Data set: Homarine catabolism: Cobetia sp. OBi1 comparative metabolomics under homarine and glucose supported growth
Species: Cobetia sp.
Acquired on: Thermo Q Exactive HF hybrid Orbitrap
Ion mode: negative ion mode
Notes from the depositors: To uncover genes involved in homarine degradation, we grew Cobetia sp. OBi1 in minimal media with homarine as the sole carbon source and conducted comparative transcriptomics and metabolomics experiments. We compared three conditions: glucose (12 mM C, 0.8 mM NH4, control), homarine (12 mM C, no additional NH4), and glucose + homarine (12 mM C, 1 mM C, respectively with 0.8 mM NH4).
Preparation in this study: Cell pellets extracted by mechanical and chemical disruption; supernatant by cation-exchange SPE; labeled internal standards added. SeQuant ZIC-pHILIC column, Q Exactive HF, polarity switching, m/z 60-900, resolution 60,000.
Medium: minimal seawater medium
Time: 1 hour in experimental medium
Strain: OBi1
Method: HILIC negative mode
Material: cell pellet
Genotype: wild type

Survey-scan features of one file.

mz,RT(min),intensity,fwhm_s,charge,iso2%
156.996,16.73,3.5e4,70,-,-
211.062,16.73,3.5e4,24,-,-
134.972,16.77,2.9e4,13,-,-
135.035,16.77,2.9e4,15,-,-
85.040,16.79,3.2e4,31,-,-
78.972,16.79,3.1e4,38,-,-
96.976,16.80,2.9e5,6,-,-
76.987,16.80,1.8e5,14,-,-
93.045,16.82,3.7e4,58,-,-
93.033,16.84,2.8e5,87,1,-
98.966,16.84,1.5e5,5,-,-
107.933,16.84,7.0e4,34,-,-
79.029,16.84,3.2e4,34,-,-
138.940,16.84,3.1e4,49,-,-
99.044,16.84,3.0e4,145,-,-
195.051,16.84,2.9e4,42,-,-
66.008,16.85,2.5e5,14,-,-
146.071,16.85,1.2e5,75,-,-
69.008,16.85,1.2e5,29,-,-
138.030,16.85,9.2e4,22,-,-
158.046,16.85,7.5e4,21,-,-
160.062,16.85,7.2e4,13,-,-
108.038,16.85,6.9e4,9,-,-
205.073,16.85,6.5e4,9,-,-
212.017,16.85,6.2e4,53,-,-
146.054,16.85,5.9e4,39,-,-
107.037,16.85,5.9e4,51,-,-
176.082,16.85,5.1e4,12,-,-
94.040,16.85,4.4e4,21,-,-
80.024,16.85,4.4e4,26,-,-
148.062,16.85,4.2e4,15,-,-
169.051,16.85,4.0e4,73,-,-
220.083,16.85,4.0e4,8,-,-
266.149,16.85,3.9e4,24,-,-
97.003,16.85,3.8e4,22,-,-
139.014,16.85,3.7e4,32,-,-
172.070,16.85,3.5e4,14,-,-
143.035,16.85,3.4e4,67,-,-
199.062,16.85,3.3e4,13,-,-
164.065,16.85,3.2e4,36,-,-
